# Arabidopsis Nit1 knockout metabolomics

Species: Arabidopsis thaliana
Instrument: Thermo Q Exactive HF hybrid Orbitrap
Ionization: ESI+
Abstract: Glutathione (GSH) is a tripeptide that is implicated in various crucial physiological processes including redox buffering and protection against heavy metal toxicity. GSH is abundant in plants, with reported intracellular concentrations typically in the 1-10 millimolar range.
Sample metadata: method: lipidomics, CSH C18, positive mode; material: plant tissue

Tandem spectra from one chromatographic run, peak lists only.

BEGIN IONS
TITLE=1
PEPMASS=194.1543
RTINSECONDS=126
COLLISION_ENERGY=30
98.060 2
104.071 2
129.073 1
135.044 5
194.154 100
END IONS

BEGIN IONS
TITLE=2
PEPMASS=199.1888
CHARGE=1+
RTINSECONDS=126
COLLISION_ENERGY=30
74.096 2
199.189 100
END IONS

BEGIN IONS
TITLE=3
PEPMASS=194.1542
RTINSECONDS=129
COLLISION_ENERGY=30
98.060 1
104.071 2
129.073 1
135.044 4
194.154 100
END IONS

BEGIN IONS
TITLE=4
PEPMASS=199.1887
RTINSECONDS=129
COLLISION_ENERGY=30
74.096 1
199.189 100
END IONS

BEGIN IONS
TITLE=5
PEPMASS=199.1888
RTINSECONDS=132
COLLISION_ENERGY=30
74.097 1
100.076 1
199.189 100
END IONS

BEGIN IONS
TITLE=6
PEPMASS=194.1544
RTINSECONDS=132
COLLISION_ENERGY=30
98.060 1
104.071 3
129.073 1
135.044 5
194.154 100
END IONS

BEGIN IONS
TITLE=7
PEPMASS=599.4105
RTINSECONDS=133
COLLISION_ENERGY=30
93.070 17
95.086 16
107.086 18
119.086 15
121.101 24
145.101 19
159.117 18
165.092 44
181.123 26
197.133 15
203.144 18
221.154 100
223.149 16
599.410 70
END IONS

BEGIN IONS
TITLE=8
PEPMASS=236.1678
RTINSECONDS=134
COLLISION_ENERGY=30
81.922 2
104.071 100
105.073 3
133.104 11
135.083 9
141.001 12
171.121 17
219.048 39
236.168 49
END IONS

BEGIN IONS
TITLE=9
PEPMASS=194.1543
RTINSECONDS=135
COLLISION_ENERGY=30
98.060 1
104.071 1
135.044 4
194.154 100
END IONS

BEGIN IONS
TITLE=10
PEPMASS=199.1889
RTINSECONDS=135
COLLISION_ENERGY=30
74.097 1
80.948 1
199.189 100
END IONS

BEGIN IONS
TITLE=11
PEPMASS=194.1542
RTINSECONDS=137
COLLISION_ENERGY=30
98.060 1
104.071 3
129.073 2
135.044 5
194.154 100
END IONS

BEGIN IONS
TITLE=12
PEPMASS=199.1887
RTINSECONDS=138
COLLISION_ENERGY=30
74.097 1
199.189 100
END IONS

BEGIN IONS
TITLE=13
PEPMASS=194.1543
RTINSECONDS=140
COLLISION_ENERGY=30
98.060 1
104.071 2
135.044 4
194.154 100
END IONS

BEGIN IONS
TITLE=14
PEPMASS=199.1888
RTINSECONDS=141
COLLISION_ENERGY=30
74.097 2
199.189 100
END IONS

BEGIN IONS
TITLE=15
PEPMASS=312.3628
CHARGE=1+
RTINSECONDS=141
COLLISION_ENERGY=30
78.087 1
312.363 100
END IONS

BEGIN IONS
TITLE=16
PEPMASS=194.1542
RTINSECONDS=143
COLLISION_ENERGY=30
98.060 2
104.071 4
129.073 2
135.044 5
194.154 100
END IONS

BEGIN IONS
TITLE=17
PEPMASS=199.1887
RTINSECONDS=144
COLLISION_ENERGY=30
74.097 1
199.189 100
END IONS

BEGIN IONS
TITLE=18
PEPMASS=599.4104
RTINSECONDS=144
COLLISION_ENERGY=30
93.070 15
95.086 14
107.085 16
119.086 13
121.101 26
145.101 20
165.091 31
167.107 44
181.122 14
221.154 68
233.154 27
299.201 14
507.348 20
599.410 100
END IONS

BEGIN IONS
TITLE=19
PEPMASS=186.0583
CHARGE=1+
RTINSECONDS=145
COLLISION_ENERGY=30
93.057 1
106.065 6
168.048 2
186.058 100
END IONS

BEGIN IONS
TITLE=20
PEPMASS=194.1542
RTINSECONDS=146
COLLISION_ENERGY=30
98.060 1
104.071 2
135.044 4
194.154 100
END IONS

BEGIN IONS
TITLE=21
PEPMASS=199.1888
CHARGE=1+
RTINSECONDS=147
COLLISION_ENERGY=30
74.097 2
199.189 100
END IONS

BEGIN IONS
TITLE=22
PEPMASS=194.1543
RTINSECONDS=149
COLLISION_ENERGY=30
98.060 1
104.071 2
129.073 1
135.044 4
194.154 100
END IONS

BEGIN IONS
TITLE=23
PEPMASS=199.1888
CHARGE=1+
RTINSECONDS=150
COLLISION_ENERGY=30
74.096 2
100.076 1
199.189 100
END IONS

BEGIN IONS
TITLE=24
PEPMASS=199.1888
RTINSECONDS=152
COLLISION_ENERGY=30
74.097 2
83.086 1
100.076 1
199.189 100
END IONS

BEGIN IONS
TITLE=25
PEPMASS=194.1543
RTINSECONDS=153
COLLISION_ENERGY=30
98.060 1
104.071 2
129.073 1
135.044 4
194.154 100
END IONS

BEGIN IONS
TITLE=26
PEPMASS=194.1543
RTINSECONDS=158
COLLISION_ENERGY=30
98.060 1
104.071 2
129.073 1
135.044 4
194.154 100
END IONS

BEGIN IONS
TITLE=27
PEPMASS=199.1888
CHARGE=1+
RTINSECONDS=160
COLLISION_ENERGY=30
74.097 1
100.076 1
199.189 100
END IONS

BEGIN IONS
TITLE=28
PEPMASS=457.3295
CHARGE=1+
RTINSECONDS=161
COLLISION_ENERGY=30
114.327 1
457.329 100
END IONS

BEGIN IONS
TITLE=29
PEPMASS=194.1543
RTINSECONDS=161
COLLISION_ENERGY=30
98.060 1
104.071 2
129.073 1
135.044 4
194.154 100
END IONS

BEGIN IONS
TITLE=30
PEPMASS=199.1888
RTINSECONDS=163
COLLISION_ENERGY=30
74.097 1
80.948 1
199.189 100
END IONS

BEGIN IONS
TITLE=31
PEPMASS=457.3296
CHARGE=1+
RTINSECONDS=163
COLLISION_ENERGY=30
256.193 1
304.203 1
344.089 1
372.428 1
457.329 100
END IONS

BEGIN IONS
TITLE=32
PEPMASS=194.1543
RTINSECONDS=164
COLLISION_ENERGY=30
98.060 1
104.071 2
129.073 1
135.044 4
194.154 100
END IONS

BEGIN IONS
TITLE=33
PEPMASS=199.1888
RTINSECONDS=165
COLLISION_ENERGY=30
74.097 1
199.189 100
END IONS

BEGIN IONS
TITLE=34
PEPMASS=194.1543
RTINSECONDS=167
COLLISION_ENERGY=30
98.060 1
104.071 3
129.073 1
135.044 3
194.154 100
END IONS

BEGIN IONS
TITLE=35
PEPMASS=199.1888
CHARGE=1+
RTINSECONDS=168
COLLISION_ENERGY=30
74.096 1
80.948 1
199.189 100
END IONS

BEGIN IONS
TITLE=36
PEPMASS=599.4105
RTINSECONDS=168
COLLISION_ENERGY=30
93.070 30
95.086 28
107.086 36
119.086 51
121.102 38
133.102 39
145.101 45
147.117 27
157.101 33
165.091 45
181.122 32
221.154 91
365.246 31
599.411 100
END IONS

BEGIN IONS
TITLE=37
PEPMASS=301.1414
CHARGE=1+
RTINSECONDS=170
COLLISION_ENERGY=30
106.065 1
301.143 100
END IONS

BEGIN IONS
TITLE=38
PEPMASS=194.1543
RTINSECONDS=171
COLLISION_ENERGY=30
98.060 1
104.071 2
129.073 1
135.044 4
194.154 100
END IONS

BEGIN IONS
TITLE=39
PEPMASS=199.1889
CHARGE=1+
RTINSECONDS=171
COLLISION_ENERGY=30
74.097 1
199.189 100
END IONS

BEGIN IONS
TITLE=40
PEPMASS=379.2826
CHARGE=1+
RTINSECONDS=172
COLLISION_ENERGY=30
94.816 1
379.282 100
END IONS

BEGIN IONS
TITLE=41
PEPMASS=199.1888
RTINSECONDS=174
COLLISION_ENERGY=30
74.096 2
199.189 100
END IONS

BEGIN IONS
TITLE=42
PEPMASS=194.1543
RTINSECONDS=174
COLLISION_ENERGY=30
98.060 1
104.071 3
129.073 1
135.044 4
194.154 100
END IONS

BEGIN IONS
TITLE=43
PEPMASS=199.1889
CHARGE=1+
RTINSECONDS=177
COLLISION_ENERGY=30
74.097 2
199.189 100
END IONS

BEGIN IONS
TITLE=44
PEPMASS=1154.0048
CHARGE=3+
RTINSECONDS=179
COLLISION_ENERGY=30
86.097 69
120.081 24
176.038 17
261.127 20
289.122 23
354.148 28
372.159 100
373.162 17
390.170 41
485.243 52
503.253 16
604.300 21
1304.296 20
1479.867 18
END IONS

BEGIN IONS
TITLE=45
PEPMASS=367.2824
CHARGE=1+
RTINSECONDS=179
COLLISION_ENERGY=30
88.112 1
367.282 100
END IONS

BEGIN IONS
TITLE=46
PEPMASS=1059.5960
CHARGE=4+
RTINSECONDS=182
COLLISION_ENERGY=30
70.065 100
72.081 29
86.097 47
120.081 41
129.102 27
183.150 52
197.129 39
211.144 41
310.213 24
409.220 55
425.240 37
786.427 24
964.502 42
1147.619 25
END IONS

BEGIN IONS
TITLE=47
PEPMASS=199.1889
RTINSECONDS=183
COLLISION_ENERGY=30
74.097 2
100.076 1
199.189 100
END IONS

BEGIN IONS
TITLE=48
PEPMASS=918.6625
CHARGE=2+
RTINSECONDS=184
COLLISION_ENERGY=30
119.086 8
121.101 5
145.101 8
165.091 29
181.122 6
203.143 13
221.154 100
222.157 11
367.264 8
491.353 12
583.415 30
584.419 10
601.426 55
602.429 19
END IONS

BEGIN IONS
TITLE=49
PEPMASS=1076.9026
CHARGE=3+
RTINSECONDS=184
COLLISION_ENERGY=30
86.097 62
176.038 22
291.065 63
376.154 62
404.149 100
432.258 19
489.279 58
503.217 50
572.239 23
675.359 52
685.324 33
774.408 52
873.494 34
1073.610 23
END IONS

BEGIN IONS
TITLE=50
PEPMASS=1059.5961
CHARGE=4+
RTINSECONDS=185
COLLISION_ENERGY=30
70.065 100
72.081 31
86.097 56
120.081 41
183.149 56
197.129 40
211.144 44
409.220 64
425.240 37
786.426 30
835.963 33
836.463 28
964.500 49
1147.615 33
END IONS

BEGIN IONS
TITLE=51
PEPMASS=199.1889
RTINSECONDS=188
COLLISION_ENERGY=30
74.097 2
100.076 1
199.189 100
END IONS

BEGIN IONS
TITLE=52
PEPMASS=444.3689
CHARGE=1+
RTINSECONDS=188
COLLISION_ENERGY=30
104.992 56
119.209 55
127.393 46
137.554 50
166.901 49
219.163 100
END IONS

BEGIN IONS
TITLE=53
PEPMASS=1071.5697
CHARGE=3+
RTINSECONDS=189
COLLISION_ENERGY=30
86.097 53
176.038 24
291.065 67
358.143 18
376.154 59
404.149 100
489.278 46
503.217 49
572.240 22
675.358 40
685.323 34
774.402 41
873.494 23
1073.610 20
END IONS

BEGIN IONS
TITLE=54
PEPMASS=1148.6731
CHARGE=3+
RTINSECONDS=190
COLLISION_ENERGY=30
86.097 78
273.127 34
356.164 100
374.174 47
469.248 60
487.259 27
588.306 23
639.317 18
820.392 17
1230.261 18
1230.764 23
1303.792 19
1304.295 26
1479.863 21
END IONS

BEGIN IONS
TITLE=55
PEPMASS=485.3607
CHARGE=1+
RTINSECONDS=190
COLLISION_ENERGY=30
485.195 1
485.361 100
485.494 1
485.525 1
END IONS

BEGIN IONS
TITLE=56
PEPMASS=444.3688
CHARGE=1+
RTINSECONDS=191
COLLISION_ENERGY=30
91.249 57
98.588 60
99.402 60
105.263 62
131.350 66
300.785 71
304.196 100
END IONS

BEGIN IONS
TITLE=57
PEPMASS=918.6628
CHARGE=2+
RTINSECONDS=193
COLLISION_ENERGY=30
119.086 7
121.101 6
145.101 6
165.091 24
181.122 8
203.143 11
221.154 100
222.158 11
367.264 8
491.353 12
583.415 30
584.419 11
601.426 62
602.429 22
END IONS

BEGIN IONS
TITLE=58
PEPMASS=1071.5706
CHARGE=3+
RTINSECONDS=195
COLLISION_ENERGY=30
86.097 100
159.092 12
360.158 25
388.154 58
432.258 12
487.222 26
489.279 37
556.244 28
669.328 24
675.358 32
676.362 11
758.376 24
774.426 25
873.495 18
END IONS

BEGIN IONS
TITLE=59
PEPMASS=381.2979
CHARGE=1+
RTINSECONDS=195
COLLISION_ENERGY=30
216.928 1
381.298 100
END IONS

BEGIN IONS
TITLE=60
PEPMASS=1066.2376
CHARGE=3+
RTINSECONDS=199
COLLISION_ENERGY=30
86.097 100
159.092 11
360.159 28
388.154 67
487.222 31
489.279 34
556.244 35
574.252 14
669.328 32
675.360 32
758.377 27
774.427 24
873.494 15
1073.610 16
END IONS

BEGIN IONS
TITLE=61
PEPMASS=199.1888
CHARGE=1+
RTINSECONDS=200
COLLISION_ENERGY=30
74.097 2
83.086 1
100.076 1
199.189 100
END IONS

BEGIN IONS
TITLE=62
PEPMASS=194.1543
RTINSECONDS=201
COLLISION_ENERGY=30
98.060 1
104.071 3
129.073 2
135.044 3
194.154 100
END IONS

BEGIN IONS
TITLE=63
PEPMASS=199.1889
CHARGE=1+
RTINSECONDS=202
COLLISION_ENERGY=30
74.097 1
199.189 100
END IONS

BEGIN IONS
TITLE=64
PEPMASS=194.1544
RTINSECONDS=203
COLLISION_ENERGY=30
98.060 2
104.071 2
129.073 1
135.044 3
194.154 100
END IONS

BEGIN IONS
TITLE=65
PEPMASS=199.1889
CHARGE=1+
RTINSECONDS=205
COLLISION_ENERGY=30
74.097 2
199.189 100
END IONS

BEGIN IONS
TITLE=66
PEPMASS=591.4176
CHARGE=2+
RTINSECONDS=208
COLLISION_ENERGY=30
147.847 1
147.862 1
213.344 1
591.417 100
END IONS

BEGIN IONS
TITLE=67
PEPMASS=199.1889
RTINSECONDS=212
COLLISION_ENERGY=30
74.097 2
100.076 1
199.189 100
END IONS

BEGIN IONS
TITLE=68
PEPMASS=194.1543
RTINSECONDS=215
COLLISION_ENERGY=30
98.060 1
104.071 4
129.073 2
135.044 3
194.154 100
END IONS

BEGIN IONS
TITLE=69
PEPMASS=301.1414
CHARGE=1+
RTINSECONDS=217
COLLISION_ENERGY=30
106.065 1
301.143 100
END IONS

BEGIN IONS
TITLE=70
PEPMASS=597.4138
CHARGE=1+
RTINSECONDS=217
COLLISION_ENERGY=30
79.054 2
80.057 1
81.070 2
93.070 3
94.073 1
95.086 2
96.089 1
107.086 2
109.101 1
121.101 2
122.104 1
135.117 1
203.053 1
597.408 100
END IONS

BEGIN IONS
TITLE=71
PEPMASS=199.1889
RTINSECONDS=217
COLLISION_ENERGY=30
74.097 2
100.076 1
199.189 100
END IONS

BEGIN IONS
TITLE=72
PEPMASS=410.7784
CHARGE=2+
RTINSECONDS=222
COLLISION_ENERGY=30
86.097 10
93.070 3
104.107 3
125.000 5
175.148 3
179.143 4
184.074 100
185.077 3
303.232 9
305.248 3
359.258 7
410.779 7
637.483 10
638.490 3
END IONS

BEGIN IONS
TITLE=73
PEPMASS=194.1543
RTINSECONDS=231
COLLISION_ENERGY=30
98.060 1
104.071 4
129.074 1
135.044 3
194.154 100
END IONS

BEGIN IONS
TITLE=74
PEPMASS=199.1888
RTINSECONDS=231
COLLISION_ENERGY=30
74.097 2
199.189 100
END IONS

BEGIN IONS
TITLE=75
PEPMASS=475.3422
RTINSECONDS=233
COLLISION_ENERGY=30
81.070 10
95.086 11
119.086 8
133.101 7
145.102 8
147.117 8
159.117 8
171.117 7
173.133 8
285.221 7
365.284 13
383.294 27
457.331 23
475.336 100
END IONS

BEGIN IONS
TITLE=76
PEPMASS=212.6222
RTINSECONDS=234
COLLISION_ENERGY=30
70.572 55
89.618 56
93.419 70
138.488 63
141.000 86
149.448 56
150.404 57
171.117 100
END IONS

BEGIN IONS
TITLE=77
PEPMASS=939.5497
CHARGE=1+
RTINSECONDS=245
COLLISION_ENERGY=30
497.183 11
524.167 3
556.196 100
569.204 7
574.206 3
587.214 4
629.225 80
661.248 5
939.547 6
END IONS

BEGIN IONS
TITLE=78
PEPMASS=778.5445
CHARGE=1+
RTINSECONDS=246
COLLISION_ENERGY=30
81.070 2
86.097 9
95.086 3
125.000 5
184.074 100
321.243 5
335.259 6
778.539 8
END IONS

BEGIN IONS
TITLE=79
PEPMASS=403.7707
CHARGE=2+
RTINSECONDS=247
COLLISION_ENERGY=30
81.070 7
93.070 9
95.086 10
107.086 6
121.101 8
179.143 9
203.154 6
247.206 7
261.222 18
331.264 18
333.261 100
333.763 28
349.274 34
405.301 21
END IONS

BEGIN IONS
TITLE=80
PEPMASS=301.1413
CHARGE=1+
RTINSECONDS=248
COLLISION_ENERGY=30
71.022 1
99.024 1
106.065 1
301.143 100
END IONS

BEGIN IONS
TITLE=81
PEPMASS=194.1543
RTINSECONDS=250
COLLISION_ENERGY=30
98.060 2
104.071 3
129.073 1
135.044 3
194.154 100
END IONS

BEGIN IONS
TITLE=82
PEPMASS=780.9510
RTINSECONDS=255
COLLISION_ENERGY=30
86.097 12
125.000 7
184.073 100
END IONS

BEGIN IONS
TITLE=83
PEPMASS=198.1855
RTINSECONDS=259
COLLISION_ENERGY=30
83.086 1
198.186 100
END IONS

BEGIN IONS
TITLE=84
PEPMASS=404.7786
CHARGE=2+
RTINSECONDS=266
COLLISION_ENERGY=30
81.070 13
95.086 10
109.101 5
166.136 5
179.143 12
203.154 6
247.206 6
261.222 17
306.280 4
331.263 17
334.269 100
334.770 25
349.274 30
350.278 4
END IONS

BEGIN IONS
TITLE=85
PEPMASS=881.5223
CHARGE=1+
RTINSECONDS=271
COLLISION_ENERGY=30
81.070 4
473.197 3
475.211 3
519.241 6
547.235 100
579.261 16
606.248 19
607.256 89
853.528 8
881.522 30
END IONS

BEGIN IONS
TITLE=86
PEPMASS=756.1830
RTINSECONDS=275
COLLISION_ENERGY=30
86.097 10
125.000 5
184.074 100
END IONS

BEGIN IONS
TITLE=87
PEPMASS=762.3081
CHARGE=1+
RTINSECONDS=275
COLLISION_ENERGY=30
110.981 12
184.074 100
185.077 28
186.078 90
187.081 33
188.083 21
526.119 13
573.486 20
628.117 16
END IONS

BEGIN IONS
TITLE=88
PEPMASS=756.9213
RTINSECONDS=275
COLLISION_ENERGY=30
86.097 11
125.000 6
184.074 100
END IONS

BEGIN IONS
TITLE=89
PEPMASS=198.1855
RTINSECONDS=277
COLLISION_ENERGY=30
83.085 1
97.101 1
198.186 100
END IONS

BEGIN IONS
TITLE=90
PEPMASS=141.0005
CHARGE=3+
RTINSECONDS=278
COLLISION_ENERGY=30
77.039 20
95.049 100
95.277 4
105.045 50
206.948 5
304.208 11
418.295 5
END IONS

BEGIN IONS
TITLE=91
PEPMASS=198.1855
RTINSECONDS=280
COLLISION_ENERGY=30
83.086 1
97.101 1
198.186 100
END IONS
